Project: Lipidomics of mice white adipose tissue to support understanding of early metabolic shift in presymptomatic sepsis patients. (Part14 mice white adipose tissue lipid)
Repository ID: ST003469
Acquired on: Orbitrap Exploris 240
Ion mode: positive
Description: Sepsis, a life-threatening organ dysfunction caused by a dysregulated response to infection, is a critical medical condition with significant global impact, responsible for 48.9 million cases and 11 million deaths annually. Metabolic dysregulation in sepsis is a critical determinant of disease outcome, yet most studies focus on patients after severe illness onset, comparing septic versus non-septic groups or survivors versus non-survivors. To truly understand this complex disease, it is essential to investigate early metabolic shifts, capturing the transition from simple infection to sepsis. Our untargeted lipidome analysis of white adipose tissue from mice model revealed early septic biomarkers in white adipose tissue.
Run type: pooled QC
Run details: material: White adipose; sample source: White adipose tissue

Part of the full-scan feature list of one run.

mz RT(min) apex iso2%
722.629 14.78 7.3e5 -
1420.275 14.79 4.4e6 -
1374.380 14.79 1.7e6 -
1040.245 14.79 1.5e6 -
1042.244 14.79 1.4e6 45
1477.343 14.79 9.8e5 -
1425.445 14.79 9.0e5 74
1342.278 14.79 7.9e5 -
1024.306 14.79 6.3e5 92
642.603 14.80 7.9e6 10
663.533 14.80 2.8e6 15
1272.129 14.80 1.8e6 38
1308.383 14.80 1.8e6 -
607.566 14.80 1.3e6 -
684.650 14.80 7.4e5 -
341.305 14.80 7.3e5 -
1486.261 14.80 6.4e5 101
663.454 14.84 7.8e5 -
1235.324 14.84 6.6e5 -
1041.338 14.84 6.4e5 -
1290.421 14.86 5.8e6 100
1369.184 14.86 5.3e6 105
1304.430 14.86 4.2e6 -
1368.184 14.86 3.8e6 -
1263.587 14.86 3.1e6 81
1263.198 14.86 2.9e6 81
1250.237 14.86 2.3e6 68
1424.248 14.86 2.3e6 -
203.086 14.86 2.0e6 -
1303.420 14.86 1.7e6 -
1186.306 14.86 1.6e6 93
1249.236 14.86 1.5e6 -
1250.360 14.86 1.2e6 -
1296.283 14.86 1.2e6 -
1185.306 14.86 1.2e6 -
1289.408 14.86 1.1e6 -
907.260 14.86 8.3e5 -
268.978 14.86 8.0e5 -
1176.211 14.86 7.8e5 69
906.260 14.86 7.6e5 -
1308.308 14.86 7.2e5 -
315.854 14.86 6.6e5 -
315.603 14.86 6.2e5 -
316.103 14.86 6.0e5 -
1327.320 14.87 3.3e6 38
1159.184 14.87 1.8e6 97
299.062 14.87 1.5e6 -
359.028 14.87 1.5e6 -
1264.641 14.87 1.1e6 -
1428.351 14.87 1.1e6 -
996.310 14.87 1.0e6 -
800.676 14.87 9.1e5 -
285.010 14.87 7.7e5 -
225.043 14.87 6.5e5 -
1457.437 14.87 5.9e5 -
758.223 14.87 5.7e5 -
1352.251 14.88 6.1e5 -
1204.348 14.89 1.2e6 -
1410.305 14.89 7.0e5 -
916.254 14.89 6.3e5 -
1279.333 14.90 6.0e6 79
1278.332 14.90 4.5e6 -
1335.397 14.90 2.2e6 -
1334.396 14.90 1.6e6 -
1036.341 14.90 1.4e6 85
1482.383 14.90 8.4e5 80
1455.440 14.91 5.9e5 -
650.645 14.93 2.2e6 16
672.627 14.93 1.4e6 -
1158.362 14.93 8.7e5 97
632.634 14.93 6.3e5 -
723.734 14.93 6.1e5 -
918.300 14.94 9.1e5 70
1364.279 14.96 5.3e6 -
732.617 14.96 1.2e6 -
1336.247 14.96 7.9e5 63
996.310 14.96 7.2e5 -
800.716 14.96 5.9e5 -
744.654 14.98 2.6e6 13
758.670 14.98 2.5e6 13
738.550 14.98 1.2e6 -
1207.294 14.99 6.1e6 -
1146.327 14.99 4.8e6 -
1211.292 14.99 1.6e6 -
1339.302 14.99 1.3e6 -
1338.305 14.99 9.7e5 -
1203.395 14.99 8.0e5 66
1396.362 14.99 7.8e5 -
1202.392 14.99 6.5e5 -
1398.266 15.00 6.1e6 -
1456.329 15.00 2.8e6 -
1274.430 15.01 1.2e6 -
1247.396 15.01 6.7e5 47
1383.400 15.02 1.5e6 82
1382.399 15.02 1.0e6 -
1492.315 15.03 7.1e5 -
1457.328 15.05 2.3e6 -
1138.443 15.05 1.7e6 94
953.262 15.05 1.5e6 -
1305.312 15.05 6.2e5 -
1041.283 15.06 2.4e6 60
1040.282 15.06 2.2e6 -
1459.329 15.06 1.0e6 -
1337.201 15.08 1.6e6 73
1336.626 15.08 1.4e6 -
1337.244 15.08 1.4e6 64
1336.200 15.08 1.2e6 -
359.028 15.08 8.6e5 -
1377.449 15.08 7.7e5 -
285.010 15.08 5.8e5 -
1259.324 15.08 5.8e5 -
202.078 15.10 4.6e6 -
1364.435 15.10 2.8e6 -
1378.448 15.10 2.5e6 -
1297.350 15.10 1.9e6 73
788.677 15.10 1.3e6 19
355.070 15.10 8.9e5 -
203.086 15.10 8.1e5 -
1322.389 15.10 7.0e5 73
1363.428 15.10 6.7e5 -
812.654 15.11 1.3e6 -
804.739 15.11 1.2e6 -
804.234 15.11 7.0e5 -
1339.307 15.12 3.5e6 72
1278.364 15.12 9.6e5 98
1394.374 15.12 9.1e5 -
921.313 15.12 7.5e5 53
817.611 15.12 6.1e5 -
1454.329 15.13 1.8e6 -
1458.331 15.13 1.5e6 -
1253.248 15.13 1.4e6 -
1408.415 15.13 1.1e6 -
1306.311 15.13 6.5e5 -
1352.345 15.14 3.3e6 -
1248.250 15.16 4.2e6 -
1233.381 15.16 6.1e5 80
1110.360 15.18 1.6e6 91
1488.319 15.20 9.1e5 -
1038.357 15.22 5.2e6 95
990.274 15.22 1.5e6 -
750.661 15.22 6.4e5 -
758.670 15.23 1.4e6 -
1348.448 15.23 8.8e5 -
1457.424 15.23 6.7e5 97
1467.007 15.24 1.9e6 44
841.246 15.27 2.9e6 -
1356.309 15.27 1.2e6 -
1397.390 15.29 6.0e5 -
1452.468 15.31 2.4e6 -
1438.457 15.31 2.3e6 -
1410.202 15.31 9.7e5 -
1410.662 15.31 8.3e5 -
1432.359 15.31 7.5e5 86
1451.456 15.31 7.5e5 -
1411.615 15.31 7.4e5 -
1188.283 15.31 7.3e5 -
1278.332 15.31 6.7e5 110
1414.659 15.31 6.4e5 -
1213.465 15.32 2.1e6 69
1212.464 15.32 1.8e6 -
1114.298 15.33 1.5e6 100
1426.369 15.35 1.9e6 -
1027.283 15.37 1.5e6 -
1128.316 15.44 7.5e6 -
1366.404 15.44 4.8e6 -
1184.378 15.44 1.4e6 106
1424.466 15.44 1.1e6 51
1112.376 15.47 3.1e6 102
1469.023 15.47 9.8e5 39
288.922 15.48 6.4e5 -
816.708 15.48 5.8e5 -
1488.344 15.51 9.8e5 -
1064.793 15.52 2.8e6 -
1064.292 15.52 1.3e6 -
990.774 15.52 5.8e5 -
1286.484 15.54 1.4e6 -
842.722 15.54 6.4e5 21
1188.313 15.56 7.6e5 103
868.739 15.60 1.9e6 25
873.695 15.60 8.6e5 22
1440.423 15.63 2.8e6 -
894.755 15.64 3.6e6 24
899.710 15.64 1.7e6 21
950.817 15.64 7.4e5 21
936.802 15.64 6.7e5 -
922.786 15.64 5.9e5 -
1101.302 15.65 1.2e6 -
915.684 15.65 1.2e6 28
1202.335 15.66 5.0e6 -
1259.398 15.66 1.1e6 78
1258.397 15.66 8.1e5 -
1186.394 15.70 1.5e6 -
1360.502 15.75 1.2e6 -
1138.811 15.78 1.9e6 -
1138.312 15.78 8.1e5 -
818.723 15.80 9.3e5 23
844.739 15.83 3.0e6 18
865.669 15.83 8.0e5 23
849.694 15.84 1.3e6 19
1276.353 15.87 4.3e6 -
